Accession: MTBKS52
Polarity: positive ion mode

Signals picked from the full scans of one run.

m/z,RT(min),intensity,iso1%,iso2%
129.966,18.35,8.1e0,-,-
103.960,18.35,7.1e0,-,-
143.964,18.36,3.8e1,-,-
118.947,18.36,1.9e1,-,-
112.959,18.37,2.3e1,-,-
153.954,18.37,1.4e1,-,-
130.970,18.38,8.3e1,-,-
159.976,18.38,3.9e1,-,-
338.844,18.38,3.3e1,-,-
111.020,18.38,1.6e1,-,-
145.943,18.38,4.5e1,-,-
294.864,18.38,8.1e0,-,-
410.761,18.38,7.2e0,-,-
161.982,18.38,5.1e0,-,-
107.953,18.39,1.2e1,-,-
271.892,18.39,6.1e0,-,-
387.804,18.39,6.1e0,-,-
143.969,18.40,3.2e1,-,-
111.973,18.40,2.2e1,-,-
308.873,18.41,6.1e0,-,-
238.935,18.43,4.1e0,-,-
337.896,18.43,3.0e0,-,-
604.652,18.43,2.0e0,-,-
474.768,18.43,3.8e0,-,-
482.680,18.43,3.0e0,-,-
303.913,18.44,1.2e1,-,-
151.955,18.45,4.1e0,-,-
159.978,18.46,3.1e1,-,-
507.752,18.46,4.1e0,-,-
223.060,18.46,3.0e0,-,-
389.843,18.46,2.0e0,-,-
114.977,18.47,2.7e1,-,-
156.971,18.47,1.4e1,-,-
138.982,18.47,8.1e0,-,-
413.757,18.47,4.1e0,-,-
131.976,18.48,1.2e1,-,-
237.934,18.48,3.0e0,-,-
478.830,18.48,2.0e0,-,-
193.929,18.49,4.3e1,-,-
126.967,18.49,8.1e0,-,-
140.959,18.49,7.6e0,-,-
112.961,18.49,1.5e1,-,-
143.965,18.50,3.9e1,-,-
171.160,18.51,5.1e0,-,-
125.962,18.52,4.1e0,-,-
374.816,18.52,2.0e0,-,-
113.890,18.53,2.0e0,-,-
102.084,18.54,5.1e0,-,-
159.974,18.54,2.9e1,-,-
101.037,18.54,4.1e0,-,-
116.964,18.55,8.1e0,-,-
512.807,18.56,6.1e0,-,-
204.963,18.56,3.0e0,-,-
186.965,18.57,3.8e1,-,-
115.964,18.57,1.2e1,-,-
139.029,18.57,9.5e0,-,-
137.972,18.57,7.1e0,-,-
101.057,18.57,5.1e0,-,-
139.972,18.58,3.9e1,-,-
114.967,18.58,2.0e1,-,-
156.005,18.59,3.0e0,-,-
155.968,18.60,3.0e0,-,-
338.853,18.60,1.8e1,-,-
116.955,18.60,1.1e1,-,-
111.024,18.60,9.1e0,-,-
107.071,18.60,3.0e0,-,-
100.937,18.62,1.6e1,-,-
408.791,18.63,1.4e1,-,-
160.984,18.64,6.1e0,-,-
100.506,18.64,4.1e0,-,-
114.070,18.65,8.1e0,-,-
139.972,18.65,2.4e1,-,-
259.900,18.65,7.1e0,-,-
182.980,18.66,1.5e1,-,-
102.012,18.66,3.0e0,-,-
258.879,18.67,2.2e1,-,-
195.916,18.68,9.1e0,-,-
681.658,18.68,2.0e0,-,-
119.065,18.70,3.0e0,-,-
146.941,18.70,1.8e1,-,-
133.943,18.71,5.1e0,-,-
116.967,18.72,4.6e0,-,-
183.073,18.72,2.0e0,-,-
145.959,18.73,2.1e1,-,-
119.940,18.73,4.1e0,-,-
116.065,18.73,2.0e0,-,-
143.963,18.74,3.3e1,-,-
142.966,18.74,2.3e1,-,-
100.930,18.74,1.4e1,-,-
420.835,18.74,3.0e0,-,-
158.000,18.74,2.0e0,-,-
117.938,18.75,3.6e1,-,-
149.937,18.75,6.1e0,-,-
525.730,18.75,3.0e0,-,-
294.848,18.75,2.0e0,-,-
111.021,18.76,4.1e0,-,-
111.974,18.77,1.1e1,-,-
310.861,18.77,7.1e0,-,-
313.850,18.77,3.0e0,-,-
305.851,18.77,2.0e0,-,-
